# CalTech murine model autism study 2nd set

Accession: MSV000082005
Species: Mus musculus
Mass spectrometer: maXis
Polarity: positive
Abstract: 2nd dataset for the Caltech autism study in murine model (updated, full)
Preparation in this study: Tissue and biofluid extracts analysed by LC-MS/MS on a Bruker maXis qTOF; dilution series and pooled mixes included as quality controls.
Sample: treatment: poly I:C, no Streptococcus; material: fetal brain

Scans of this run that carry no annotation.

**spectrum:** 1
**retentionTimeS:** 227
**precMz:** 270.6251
103.041: 27.5
136.927: 57.3
154.946: 35.9
157.023: 21.4
169.049: 24.4
172.952: 100.0
189.981: 23.7
192.959: 26.7
227.120: 21.4
228.951: 20.6
228.981: 32.8
236.099: 31.3
241.145: 69.5
258.324: 21.4

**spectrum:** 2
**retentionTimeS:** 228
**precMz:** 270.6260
117.060: 46.8
148.023: 48.4
156.991: 74.2
172.950: 75.8
190.962: 66.2
212.997: 46.8
213.115: 56.5
219.028: 48.4
228.976: 72.6
236.085: 90.3
241.147: 100.0
242.168: 53.2
246.985: 67.7
267.968: 51.6

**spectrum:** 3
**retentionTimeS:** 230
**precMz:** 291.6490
79.054: 30.8
104.108: 72.9
107.114: 26.2
125.001: 57.0
133.834: 27.1
136.933: 45.8
181.023: 30.8
184.072: 100.0
210.973: 33.7
216.986: 32.7
240.096: 56.1
243.118: 29.0
255.130: 27.1
267.123: 29.0

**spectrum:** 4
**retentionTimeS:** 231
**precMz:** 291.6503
102.973: 37.4
104.108: 62.6
105.069: 62.6
112.994: 55.4
177.011: 42.2
180.963: 47.0
184.074: 100.0
216.982: 75.9
228.972: 41.0
233.148: 43.4
240.102: 42.2
253.061: 37.4
254.991: 44.6
255.146: 55.4

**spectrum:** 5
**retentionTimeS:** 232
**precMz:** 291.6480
121.050: 78.6
136.928: 64.3
139.031: 54.8
162.951: 54.8
165.007: 90.5
180.963: 76.2
184.992: 59.5
228.976: 69.1
234.020: 81.0
249.127: 61.9
256.008: 73.8
270.032: 59.5
272.103: 57.1
283.145: 100.0

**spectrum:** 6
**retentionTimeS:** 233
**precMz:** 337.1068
97.024: 6.7
134.090: 6.7
166.055: 9.1
185.120: 7.3
217.078: 8.2
251.185: 9.1
255.128: 9.7
256.135: 9.7
279.111: 10.3
298.971: 7.9
318.306: 9.7
327.183: 7.0
335.253: 13.1
337.104: 100.0

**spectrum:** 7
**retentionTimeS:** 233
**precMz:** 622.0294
190.974: 5.6
203.182: 5.0
245.938: 4.5
281.046: 4.9
287.239: 5.3
335.076: 6.0
351.961: 6.1
361.273: 21.9
362.280: 4.5
393.965: 6.7
449.021: 5.3
475.995: 5.9
540.011: 6.5
622.033: 100.0

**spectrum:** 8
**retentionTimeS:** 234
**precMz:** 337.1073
115.049: 11.1
154.943: 10.4
184.072: 11.8
187.918: 11.8
199.066: 10.7
212.937: 7.9
247.093: 8.9
255.096: 7.1
291.127: 14.6
294.114: 7.1
308.081: 12.5
335.231: 19.3
335.279: 13.9
337.107: 100.0

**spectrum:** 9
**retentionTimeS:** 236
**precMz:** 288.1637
106.065: 18.1
110.070: 15.7
139.032: 16.2
154.942: 25.9
167.146: 24.1
172.918: 17.6
184.074: 100.0
218.156: 16.2
240.102: 75.9
249.816: 19.9
277.125: 21.3
277.159: 54.6
280.318: 15.7
286.265: 16.7

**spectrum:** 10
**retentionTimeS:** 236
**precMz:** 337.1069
90.068: 10.6
107.087: 11.0
119.089: 9.0
133.086: 10.2
162.053: 9.0
177.108: 9.4
186.119: 10.6
210.892: 9.4
239.213: 11.4
240.097: 13.7
277.216: 17.7
335.196: 9.4
335.259: 12.2
337.103: 100.0

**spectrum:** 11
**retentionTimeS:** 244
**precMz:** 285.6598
104.108: 39.6
105.064: 26.1
112.992: 39.6
130.027: 23.1
136.946: 23.9
167.038: 29.9
184.081: 32.8
217.996: 29.1
228.981: 24.6
251.061: 34.3
268.107: 26.1
272.112: 25.4
276.916: 26.9
277.160: 100.0

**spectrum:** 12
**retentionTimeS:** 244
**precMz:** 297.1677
165.061: 25.2
184.075: 36.4
216.981: 30.8
239.237: 48.2
240.099: 35.0
240.958: 44.1
252.957: 30.1
256.001: 100.0
274.014: 46.1
276.140: 54.5
276.307: 28.0
277.170: 47.6
286.162: 51.8
294.143: 30.1

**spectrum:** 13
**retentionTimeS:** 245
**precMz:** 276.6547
85.097: 45.5
95.089: 54.5
104.110: 100.0
112.987: 92.7
120.112: 61.8
133.066: 54.5
165.135: 49.1
172.946: 47.3
184.076: 89.1
184.975: 50.9
216.983: 61.8
239.228: 49.1
255.009: 47.3
273.009: 50.9

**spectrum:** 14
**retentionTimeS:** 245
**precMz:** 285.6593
112.996: 22.8
139.033: 19.8
154.943: 19.0
158.042: 23.3
162.952: 31.5
167.047: 30.6
172.951: 14.2
184.077: 100.0
198.977: 12.1
216.978: 19.4
228.975: 16.8
238.121: 13.8
267.904: 15.1
277.155: 60.8

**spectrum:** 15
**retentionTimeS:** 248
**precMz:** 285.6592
118.924: 27.9
136.931: 39.4
146.096: 67.3
190.943: 46.1
197.088: 30.8
198.133: 29.8
226.112: 28.9
240.084: 37.5
262.327: 28.9
264.088: 31.7
265.111: 38.5
270.189: 55.8
272.080: 29.8
277.153: 100.0

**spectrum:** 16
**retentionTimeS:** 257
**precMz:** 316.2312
117.058: 12.6
149.062: 15.5
150.070: 17.5
211.961: 11.7
212.241: 45.1
236.911: 14.6
254.243: 12.1
270.227: 28.6
270.928: 12.6
271.921: 14.1
296.303: 12.1
299.198: 11.7
314.312: 30.1
316.232: 100.0

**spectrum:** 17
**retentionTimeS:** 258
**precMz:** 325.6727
95.886: 22.6
104.110: 36.9
118.919: 17.4
124.996: 21.0
131.000: 17.4
167.075: 13.8
184.076: 25.6
216.982: 23.1
273.143: 16.9
280.801: 21.0
281.161: 29.2
290.135: 23.1
290.166: 100.0
312.684: 13.8

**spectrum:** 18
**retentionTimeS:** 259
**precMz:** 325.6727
163.142: 25.9
167.040: 23.2
180.955: 25.9
184.074: 61.6
209.126: 24.1
210.948: 24.1
221.143: 25.9
228.991: 34.8
240.091: 27.7
241.057: 25.0
290.164: 100.0
296.058: 25.0
309.215: 28.6
310.697: 25.0

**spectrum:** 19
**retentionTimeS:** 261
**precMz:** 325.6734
147.976: 49.2
149.134: 39.4
184.075: 100.0
204.113: 55.8
220.050: 60.6
234.176: 59.0
241.165: 42.6
261.962: 54.1
266.259: 90.2
273.007: 54.1
281.153: 77.1
290.165: 62.3
291.164: 67.2
304.679: 62.3

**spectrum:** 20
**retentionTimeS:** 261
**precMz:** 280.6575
86.102: 34.6
104.106: 31.4
131.002: 39.7
136.931: 47.4
149.014: 21.8
167.044: 19.9
172.948: 39.1
184.073: 100.0
198.972: 23.1
216.977: 30.8
223.196: 19.9
238.261: 19.9
255.003: 17.9
279.155: 22.4

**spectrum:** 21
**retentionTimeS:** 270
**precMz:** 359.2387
116.053: 8.8
129.960: 11.5
135.009: 7.6
198.223: 10.3
204.935: 7.6
222.224: 11.5
236.973: 9.7
239.193: 8.5
245.072: 9.4
256.222: 52.6
257.219: 19.9
259.205: 9.4
357.274: 12.1
359.240: 100.0

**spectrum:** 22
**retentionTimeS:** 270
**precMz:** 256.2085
130.994: 11.3
132.086: 26.2
149.015: 9.4
184.111: 16.8
184.987: 9.0
193.004: 10.2
198.132: 37.5
201.129: 11.7
207.021: 9.4
221.193: 9.4
231.985: 9.4
238.089: 9.8
254.182: 13.3
256.211: 100.0

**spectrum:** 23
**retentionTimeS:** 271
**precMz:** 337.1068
97.028: 10.5
97.990: 11.7
127.037: 10.5
149.019: 15.6
159.118: 18.8
161.101: 10.9
187.027: 14.1
187.084: 11.3
221.122: 12.5
278.220: 12.9
294.242: 10.2
294.948: 10.9
325.125: 10.5
337.103: 100.0

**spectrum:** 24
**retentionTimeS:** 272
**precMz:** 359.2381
175.971: 9.7
187.054: 10.1
210.015: 9.4
231.049: 10.1
239.046: 10.8
242.953: 9.7
255.261: 13.2
256.225: 31.6
311.189: 12.2
317.005: 24.0
328.088: 10.1
329.190: 11.1
337.678: 12.2
359.238: 100.0

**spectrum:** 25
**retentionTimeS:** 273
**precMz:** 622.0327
164.074: 6.9
184.045: 5.1
184.075: 7.6
247.164: 6.1
275.090: 5.4
289.944: 6.9
331.948: 5.1
395.399: 5.8
413.968: 8.6
471.226: 5.4
475.988: 5.1
540.001: 6.2
620.363: 7.9
622.030: 100.0

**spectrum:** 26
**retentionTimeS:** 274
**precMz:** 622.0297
184.077: 7.6
221.937: 4.6
245.144: 4.2
283.031: 7.6
331.955: 5.8
341.311: 6.8
398.979: 4.8
476.005: 5.5
478.009: 5.9
478.329: 5.8
517.266: 4.7
540.020: 10.9
619.379: 6.9
622.032: 100.0

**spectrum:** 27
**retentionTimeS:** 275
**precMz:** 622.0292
184.074: 7.8
246.917: 5.8
264.218: 6.2
269.934: 8.2
283.022: 14.8
287.949: 8.2
341.308: 21.0
342.309: 8.4
455.985: 8.5
540.012: 7.9
558.005: 8.5
619.354: 5.9
620.376: 7.5
622.029: 100.0

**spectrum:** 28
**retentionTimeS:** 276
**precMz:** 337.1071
86.058: 8.0
168.039: 11.3
184.108: 7.3
208.141: 7.7
249.120: 9.7
256.997: 8.0
270.965: 9.0
306.004: 8.0
306.035: 10.7
306.698: 7.7
312.003: 13.0
312.125: 8.0
315.985: 9.3
337.105: 100.0

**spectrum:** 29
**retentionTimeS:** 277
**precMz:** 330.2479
91.054: 6.8
131.052: 6.0
135.002: 6.2
135.086: 6.6
149.015: 8.1
187.066: 7.2
199.070: 6.0
209.003: 7.4
226.254: 10.1
251.275: 6.2
257.013: 6.6
258.033: 11.4
284.236: 5.6
330.248: 100.0

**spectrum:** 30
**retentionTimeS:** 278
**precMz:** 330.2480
97.103: 5.5
109.103: 6.1
111.120: 6.3
116.073: 6.6
176.041: 6.9
226.254: 24.1
241.200: 11.3
242.104: 5.9
267.217: 4.8
284.249: 6.8
285.243: 6.1
308.145: 5.2
313.220: 9.0
330.247: 100.0

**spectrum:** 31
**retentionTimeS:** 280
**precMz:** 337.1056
121.030: 6.2
123.041: 10.4
139.039: 7.1
151.010: 8.5
167.108: 10.4
238.958: 9.9
239.811: 6.5
256.005: 6.2
265.257: 7.6
270.972: 6.5
273.113: 9.9
283.044: 6.8
312.381: 9.6
337.106: 100.0

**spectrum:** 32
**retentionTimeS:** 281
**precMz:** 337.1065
125.049: 13.0
149.009: 9.0
151.095: 9.4
194.973: 11.6
228.918: 11.2
249.187: 10.1
274.991: 9.0
283.167: 11.9
284.903: 8.7
292.985: 13.7
324.230: 10.1
335.048: 10.1
335.097: 9.4
337.108: 100.0

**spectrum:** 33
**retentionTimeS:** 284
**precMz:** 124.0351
113.963: 36.4
124.037: 100.0

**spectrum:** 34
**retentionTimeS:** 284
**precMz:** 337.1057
97.106: 6.7
101.062: 12.4
121.091: 7.7
149.015: 15.7
170.987: 8.0
195.068: 7.4
224.931: 7.7
264.005: 7.4
283.159: 7.7
294.135: 8.0
302.671: 7.4
314.888: 7.0
315.122: 7.4
337.106: 100.0

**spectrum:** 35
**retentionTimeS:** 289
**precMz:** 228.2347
84.960: 8.0
145.960: 8.0
147.010: 10.8
181.011: 11.6
186.941: 7.6
187.075: 10.0
206.026: 8.8
209.042: 13.1
224.034: 6.4
228.234: 100.0

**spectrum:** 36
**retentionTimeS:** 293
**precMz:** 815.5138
89.061: 2.6
133.085: 1.9
184.075: 3.3
291.238: 1.8
292.236: 1.5
342.303: 1.1
419.184: 1.3
595.383: 1.0
729.407: 3.8
730.405: 2.0
811.562: 5.9
812.557: 3.8
813.332: 1.1
815.513: 100.0

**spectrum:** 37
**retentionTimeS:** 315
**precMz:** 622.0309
243.945: 4.0
265.943: 4.4
267.939: 5.7
270.924: 4.1
354.918: 4.2
455.997: 4.3
477.981: 4.3
540.001: 10.1
577.417: 4.2
591.694: 4.7
619.367: 4.4
619.652: 4.3
620.392: 4.1
622.033: 100.0

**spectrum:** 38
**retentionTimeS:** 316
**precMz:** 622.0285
124.091: 3.8
146.979: 3.7
191.967: 3.8
232.924: 4.1
267.951: 6.3
270.313: 3.7
341.300: 5.1
352.939: 6.1
478.336: 4.8
539.060: 3.6
539.974: 4.7
540.012: 9.5
542.662: 4.4
622.029: 100.0

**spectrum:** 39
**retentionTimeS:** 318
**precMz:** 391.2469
86.061: 11.1
95.087: 8.0
117.073: 11.3
119.087: 7.6
126.112: 9.2
171.119: 6.7
175.137: 8.8
199.152: 7.1
237.997: 7.1
274.978: 8.4
287.232: 5.7
331.186: 5.7
382.230: 6.3
391.250: 100.0

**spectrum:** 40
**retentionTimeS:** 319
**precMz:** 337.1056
147.122: 7.4
151.101: 11.8
183.128: 13.6
198.043: 9.6
203.150: 10.5
208.943: 10.5
287.987: 9.3
296.096: 9.9
303.681: 9.6
304.303: 7.7
315.127: 11.8
320.745: 7.7
335.192: 17.0
337.107: 100.0

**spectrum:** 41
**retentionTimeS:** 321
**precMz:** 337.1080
99.045: 59.5
109.066: 51.4
139.038: 75.7
198.138: 62.2
201.128: 78.4
222.969: 54.1
242.931: 54.1
249.971: 75.7
275.082: 56.8
294.187: 70.3
305.177: 100.0
306.796: 64.9
315.159: 59.5
319.156: 54.1

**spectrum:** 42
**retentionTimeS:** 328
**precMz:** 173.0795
85.946: 11.0
101.072: 8.4
131.000: 8.8
131.064: 6.5
146.998: 4.2
149.941: 16.9
150.015: 15.3
150.159: 3.9
151.888: 8.4
159.985: 8.4
161.053: 13.0
167.952: 12.0
173.081: 100.0

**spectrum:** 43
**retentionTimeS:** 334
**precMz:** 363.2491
173.136: 6.3
180.931: 5.8
208.072: 6.8
209.839: 5.6
210.902: 4.9
302.847: 7.2
304.282: 4.7
324.098: 6.8
326.735: 4.7
337.975: 4.9
339.219: 6.8
341.944: 8.6
349.667: 4.9
363.250: 100.0

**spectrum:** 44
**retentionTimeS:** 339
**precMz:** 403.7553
151.115: 21.6
161.098: 22.2
177.177: 20.9
209.136: 25.5
211.150: 26.1
227.146: 31.4
239.183: 22.2
245.031: 26.8
246.119: 22.2
311.234: 100.0
343.196: 66.0
360.194: 30.1
398.763: 21.6
401.269: 84.3

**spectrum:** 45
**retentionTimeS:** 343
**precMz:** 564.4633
128.044: 4.5
184.075: 5.9
193.124: 4.4
210.084: 3.1
270.282: 20.4
271.288: 5.8
284.896: 2.7
321.210: 6.9
322.210: 2.9
338.040: 3.7
343.184: 4.6
561.451: 3.0
562.393: 3.2
564.464: 100.0

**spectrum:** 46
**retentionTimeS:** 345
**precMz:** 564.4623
175.108: 2.2
221.120: 2.8
270.282: 11.1
271.283: 9.2
321.210: 8.3
322.210: 2.6
343.193: 3.1
344.138: 2.3
382.258: 4.4
461.234: 2.3
478.334: 3.6
512.542: 2.3
523.586: 2.8
564.464: 100.0

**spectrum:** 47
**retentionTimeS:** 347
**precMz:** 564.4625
128.048: 5.1
134.856: 3.7
165.057: 4.3
221.125: 3.9
270.284: 20.3
321.213: 5.3
361.187: 4.0
410.759: 3.1
478.325: 8.0
537.922: 3.3
547.502: 3.7
561.897: 5.4
562.357: 3.2
564.462: 100.0

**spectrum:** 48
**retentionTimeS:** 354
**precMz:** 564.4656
128.049: 4.0
175.110: 3.7
176.124: 2.4
265.142: 2.5
270.233: 2.5
270.280: 18.9
271.282: 6.4
279.131: 2.5
321.208: 7.3
339.226: 2.3
343.195: 3.9
410.764: 5.2
478.333: 4.0
564.465: 100.0

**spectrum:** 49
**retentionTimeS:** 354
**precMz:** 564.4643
127.045: 2.9
128.049: 3.7
270.279: 36.8
271.287: 6.4
298.193: 3.1
321.206: 8.3
322.212: 3.9
343.195: 7.3
410.762: 4.9
411.270: 5.4
421.776: 4.5
478.330: 4.2
547.478: 3.0
564.462: 100.0

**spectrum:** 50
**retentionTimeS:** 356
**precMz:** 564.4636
119.089: 3.7
128.048: 3.3
270.278: 50.0
271.273: 4.4
293.055: 3.9
321.208: 7.2
410.758: 3.3
420.299: 3.5
471.709: 3.3
478.327: 4.0
479.337: 3.1
536.220: 3.3
561.329: 3.1
564.463: 100.0

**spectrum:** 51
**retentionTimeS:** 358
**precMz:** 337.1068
95.083: 68.6
120.076: 65.7
211.074: 54.3
229.058: 100.0
242.100: 65.7
246.903: 54.3
255.034: 65.7
279.210: 57.1
301.259: 80.0
313.819: 68.6
315.107: 74.3
323.382: 74.3
331.185: 54.3
335.296: 80.0

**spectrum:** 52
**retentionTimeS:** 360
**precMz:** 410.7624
86.102: 10.6
163.016: 19.1
169.029: 10.6
203.023: 10.1
316.358: 10.8
336.199: 11.3
339.226: 15.2
343.195: 100.0
344.198: 12.1
345.209: 11.6
361.207: 49.7
381.754: 11.1
408.328: 11.6
410.764: 95.4

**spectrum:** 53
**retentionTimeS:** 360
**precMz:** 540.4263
87.045: 4.1
165.962: 3.3
169.085: 10.4
173.902: 3.0
174.104: 3.0
270.281: 52.6
271.284: 7.3
403.752: 3.3
404.773: 4.1
408.177: 4.8
478.320: 3.8
488.720: 3.4
492.755: 3.2
540.428: 100.0

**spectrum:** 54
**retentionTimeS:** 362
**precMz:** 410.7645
135.089: 15.5
163.016: 18.2
179.986: 13.5
187.027: 14.3
220.815: 12.3
343.196: 100.0
344.201: 40.9
361.206: 50.0
372.753: 12.3
381.747: 13.1
391.224: 13.9
393.271: 12.7
401.795: 23.4
410.763: 28.6

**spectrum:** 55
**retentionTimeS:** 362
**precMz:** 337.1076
104.110: 10.7
150.019: 7.7
178.076: 8.0
196.028: 10.0
199.008: 8.0
267.148: 12.3
269.197: 8.3
293.296: 10.7
297.831: 12.3
303.126: 9.0
317.237: 8.3
319.024: 8.7
335.286: 7.3
337.107: 100.0

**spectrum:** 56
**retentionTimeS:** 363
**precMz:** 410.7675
86.099: 8.2
163.020: 8.3
283.144: 6.9
331.217: 19.6
333.220: 6.7
339.223: 17.4
343.196: 71.6
344.202: 22.8
348.972: 8.7
361.208: 38.8
362.214: 8.0
392.797: 6.5
408.263: 6.9
410.768: 100.0

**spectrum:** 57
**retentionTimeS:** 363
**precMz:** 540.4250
95.002: 5.1
149.100: 5.4
169.069: 4.9
169.091: 21.8
169.121: 5.1
270.281: 57.4
271.291: 5.8
288.300: 6.5
300.920: 9.0
331.215: 5.4
432.477: 5.2
478.337: 5.1
498.494: 7.3
540.427: 100.0

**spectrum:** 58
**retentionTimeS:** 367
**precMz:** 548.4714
219.177: 45.2
267.857: 4.6
270.281: 19.7
271.275: 10.8
316.011: 5.3
408.790: 5.5
448.436: 4.5
450.309: 5.8
478.313: 5.8
503.717: 4.9
519.109: 4.5
525.805: 5.2
546.364: 7.0
548.471: 100.0

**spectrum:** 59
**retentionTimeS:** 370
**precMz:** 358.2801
76.022: 11.1
88.021: 8.8
95.089: 15.3
101.043: 12.6
129.075: 8.4
149.020: 11.5
176.043: 9.2
230.115: 14.1
289.048: 9.2
312.272: 8.4
315.156: 10.7
335.179: 9.2
356.318: 12.2
358.280: 100.0

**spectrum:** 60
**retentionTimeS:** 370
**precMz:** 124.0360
84.960: 100.0
96.043: 18.3
114.024: 36.6

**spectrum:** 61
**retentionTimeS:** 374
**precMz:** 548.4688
127.035: 3.7
159.109: 2.4
184.074: 3.6
219.135: 3.9
219.176: 46.0
220.181: 9.1
259.169: 2.4
270.281: 52.5
271.283: 8.9
288.292: 5.4
303.184: 2.4
505.249: 2.5
546.433: 2.6
548.468: 100.0

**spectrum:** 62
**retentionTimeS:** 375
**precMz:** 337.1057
99.979: 9.9
195.121: 9.6
214.100: 9.9
250.259: 9.9
281.162: 12.1
289.020: 7.7
303.202: 5.1
309.293: 9.9
309.746: 6.2
312.213: 7.4
321.287: 5.9
335.222: 8.5
337.102: 100.0

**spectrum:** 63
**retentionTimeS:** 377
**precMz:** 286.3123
85.100: 10.2
113.058: 6.6
133.067: 11.3
156.078: 7.8
204.143: 6.6
211.997: 8.6
216.136: 5.5
225.066: 10.5
230.002: 8.6
256.011: 12.9
267.268: 10.5
268.261: 7.0
268.299: 12.9
286.315: 100.0

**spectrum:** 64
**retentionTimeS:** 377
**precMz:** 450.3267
120.014: 6.1
121.028: 3.0
138.023: 65.8
139.021: 6.2
198.041: 14.2
331.220: 6.8
359.268: 3.6
381.734: 3.1
397.077: 4.1
403.760: 10.5
404.259: 4.4
405.657: 4.8
418.744: 3.2
450.324: 100.0

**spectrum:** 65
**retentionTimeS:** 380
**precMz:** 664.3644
106.060: 4.8
140.016: 7.3
162.006: 11.8
177.032: 16.1
181.011: 5.3
231.046: 8.4
288.070: 4.5
331.216: 5.2
432.252: 4.6
496.756: 4.8
535.314: 19.7
536.319: 11.8
641.337: 4.4
664.372: 100.0

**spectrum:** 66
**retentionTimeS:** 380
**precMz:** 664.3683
162.005: 10.5
177.036: 22.1
190.002: 11.6
337.061: 8.6
432.296: 10.7
434.305: 7.7
478.331: 7.0
535.323: 29.8
538.390: 16.1
570.172: 7.0
590.355: 10.9
623.462: 7.0
630.749: 7.0
664.369: 100.0

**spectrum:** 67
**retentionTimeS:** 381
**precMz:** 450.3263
105.069: 10.3
120.008: 9.7
138.023: 83.7
139.020: 18.4
198.016: 10.0
198.041: 20.6
211.207: 9.1
313.226: 9.4
331.217: 13.4
341.315: 9.4
345.219: 9.7
347.187: 9.4
403.784: 10.3
450.327: 100.0

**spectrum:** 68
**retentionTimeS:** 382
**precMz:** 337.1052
121.856: 8.8
202.136: 5.8
223.096: 5.2
238.054: 11.0
240.102: 5.5
249.184: 5.2
258.921: 5.5
295.151: 7.0
307.299: 8.2
315.163: 8.8
331.223: 6.1
331.953: 7.9
335.214: 5.2
337.106: 100.0

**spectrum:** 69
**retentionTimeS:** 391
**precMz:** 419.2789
163.014: 17.5
184.074: 8.8
303.184: 10.9
305.168: 8.2
313.206: 17.7
331.220: 20.6
349.239: 8.0
372.255: 8.0
381.747: 10.9
382.257: 16.4
390.751: 9.5
391.235: 9.1
408.782: 13.7
419.282: 100.0

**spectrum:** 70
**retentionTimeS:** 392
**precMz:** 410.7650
163.016: 13.1
283.143: 10.9
314.219: 13.6
331.216: 17.1
343.194: 100.0
344.199: 25.9
345.203: 12.8
361.162: 12.3
361.209: 29.9
362.201: 11.2
367.192: 14.4
381.754: 15.5
391.344: 12.3
410.769: 61.3

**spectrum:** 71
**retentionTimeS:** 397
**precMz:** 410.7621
125.000: 12.2
128.079: 14.2
142.002: 13.9
313.209: 16.9
343.201: 93.6
344.201: 20.7
347.191: 13.6
349.234: 13.9
357.245: 12.5
361.217: 62.7
384.231: 19.0
394.762: 15.3
408.264: 13.2
410.764: 100.0

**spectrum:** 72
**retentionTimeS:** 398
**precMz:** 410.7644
125.003: 27.3
135.080: 12.5
163.010: 15.9
169.081: 11.4
184.075: 22.0
285.181: 12.1
343.197: 90.5
344.199: 20.5
361.203: 100.0
362.210: 25.0
380.774: 12.1
381.760: 12.1
382.259: 33.7
410.759: 48.5

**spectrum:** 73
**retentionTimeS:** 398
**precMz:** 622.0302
184.078: 6.3
245.938: 14.0
247.938: 6.5
311.944: 9.8
334.990: 6.3
343.190: 8.1
384.118: 5.9
427.261: 6.5
450.299: 7.6
476.025: 6.5
477.987: 7.0
558.026: 7.8
619.387: 7.8
622.029: 100.0

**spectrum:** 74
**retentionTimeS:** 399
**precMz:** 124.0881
80.049: 23.9
100.030: 17.2
102.973: 16.4
105.024: 23.1
111.987: 9.0
116.965: 19.4
124.087: 100.0

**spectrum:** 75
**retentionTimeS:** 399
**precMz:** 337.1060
81.069: 6.8
83.084: 8.3
139.006: 3.7
140.978: 9.1
159.111: 7.1
161.009: 4.6
163.140: 5.7
195.059: 5.4
222.992: 5.4
296.193: 6.6
335.223: 12.5
335.271: 5.7
337.108: 100.0

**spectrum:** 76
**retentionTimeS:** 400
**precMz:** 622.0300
104.107: 6.6
228.921: 6.8
231.989: 6.2
266.933: 6.2
303.184: 6.0
329.951: 6.0
391.977: 11.5
522.618: 8.6
540.002: 12.5
602.031: 8.9
602.605: 6.2
609.364: 6.6
613.362: 6.2
622.029: 100.0

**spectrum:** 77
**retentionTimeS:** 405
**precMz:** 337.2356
143.006: 9.7
143.089: 10.4
146.992: 12.3
173.021: 11.9
185.127: 12.3
201.152: 11.9
219.031: 8.9
243.040: 9.3
295.166: 10.8
306.948: 12.6
308.913: 10.0
317.166: 8.2
335.107: 8.6
337.232: 100.0

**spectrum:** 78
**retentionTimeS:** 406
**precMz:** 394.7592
86.096: 16.7
125.000: 32.3
184.076: 32.0
285.177: 13.8
303.187: 100.0
304.192: 14.1
313.211: 47.2
321.194: 16.7
331.216: 78.4
332.224: 27.5
372.006: 14.9
372.748: 69.5
381.753: 99.3
382.255: 40.9

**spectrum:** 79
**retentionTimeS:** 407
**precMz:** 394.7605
86.098: 41.5
184.076: 29.0
189.001: 18.9
285.173: 23.5
303.185: 95.4
304.187: 28.6
313.201: 58.1
331.213: 90.3
332.219: 42.4
349.227: 35.0
372.754: 22.6
373.244: 54.4
381.757: 100.0
382.250: 30.4

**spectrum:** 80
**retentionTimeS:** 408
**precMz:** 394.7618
163.010: 12.2
213.080: 9.6
285.180: 14.5
303.191: 92.7
304.194: 11.9
305.213: 9.1
313.206: 24.4
331.215: 100.0
332.229: 16.3
372.749: 48.4
381.752: 35.5
382.260: 49.0
382.756: 9.3
391.228: 15.3

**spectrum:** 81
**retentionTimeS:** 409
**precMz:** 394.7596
86.096: 33.3
184.075: 26.3
189.009: 16.1
285.181: 28.6
303.186: 100.0
314.213: 22.7
321.197: 24.3
327.164: 18.0
331.216: 63.9
349.225: 15.7
372.744: 64.7
373.248: 23.1
381.760: 27.4
382.255: 32.2

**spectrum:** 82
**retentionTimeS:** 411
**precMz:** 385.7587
86.097: 31.2
125.001: 36.8
163.013: 26.1
295.203: 24.6
303.186: 34.6
311.187: 63.6
312.193: 26.1
313.204: 46.7
329.200: 45.2
331.217: 100.0
339.224: 29.4
383.279: 26.8
383.330: 26.8
385.756: 44.1

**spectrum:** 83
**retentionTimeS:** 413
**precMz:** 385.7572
125.001: 19.9
163.016: 16.7
181.027: 16.2
198.968: 13.8
285.176: 14.3
303.190: 31.6
311.192: 46.1
313.209: 17.5
329.202: 29.2
331.217: 100.0
332.223: 23.1
339.233: 24.1
383.341: 14.6
385.754: 27.3

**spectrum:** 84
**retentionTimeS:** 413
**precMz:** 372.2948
87.027: 15.4
125.001: 14.1
163.019: 21.8
184.075: 15.4
268.300: 23.1
269.302: 12.5
303.185: 26.9
304.190: 10.6
313.207: 19.9
326.288: 20.8
331.171: 11.9
355.265: 32.7
370.369: 11.2
372.298: 100.0

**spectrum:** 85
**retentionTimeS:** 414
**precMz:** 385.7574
86.097: 30.4
163.016: 26.8
303.178: 19.5
311.191: 33.8
313.205: 27.7
329.202: 30.8
330.206: 24.3
331.220: 100.0
332.216: 14.1
339.222: 22.4
349.225: 20.5
373.762: 21.0
374.265: 13.4
385.755: 74.9

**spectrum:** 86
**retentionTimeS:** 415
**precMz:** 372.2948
86.095: 18.0
95.088: 20.3
268.302: 44.7
269.304: 13.0
285.177: 22.0
303.185: 35.7
304.198: 13.3
311.303: 18.7
326.296: 12.7
331.219: 58.0
332.211: 16.7
349.215: 15.7
370.320: 11.7
372.294: 100.0

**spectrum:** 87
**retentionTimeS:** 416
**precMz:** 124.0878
106.032: 26.6
124.089: 100.0

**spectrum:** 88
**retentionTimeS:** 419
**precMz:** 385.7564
86.099: 13.2
184.068: 10.5
263.137: 12.2
293.184: 12.5
303.184: 41.4
311.192: 67.3
312.188: 11.5
313.209: 28.4
321.207: 12.0
329.198: 44.9
331.219: 100.0
332.224: 13.5
339.214: 18.5
385.760: 34.2

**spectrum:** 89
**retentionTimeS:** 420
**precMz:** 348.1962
124.991: 5.0
163.029: 4.2
203.142: 10.7
219.176: 100.0
220.179: 15.9
236.122: 6.8
259.173: 5.0
317.147: 4.7
321.884: 5.4
335.158: 30.3
336.160: 10.6
348.195: 85.3

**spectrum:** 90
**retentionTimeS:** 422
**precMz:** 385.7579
163.019: 16.5
180.958: 11.2
184.075: 18.3
303.188: 17.5
311.190: 76.0
313.206: 24.8
329.207: 72.3
331.214: 100.0
332.212: 13.5
339.223: 34.8
348.196: 22.9
349.230: 26.5
383.278: 14.6
385.759: 71.4

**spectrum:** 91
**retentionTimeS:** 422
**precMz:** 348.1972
124.995: 16.9
136.066: 9.1
175.148: 12.8
203.144: 21.9
219.178: 64.9
220.175: 17.4
297.103: 17.4
307.221: 9.1
309.178: 14.1
317.137: 10.7
335.154: 67.3
336.156: 16.5
345.927: 11.6
348.201: 100.0
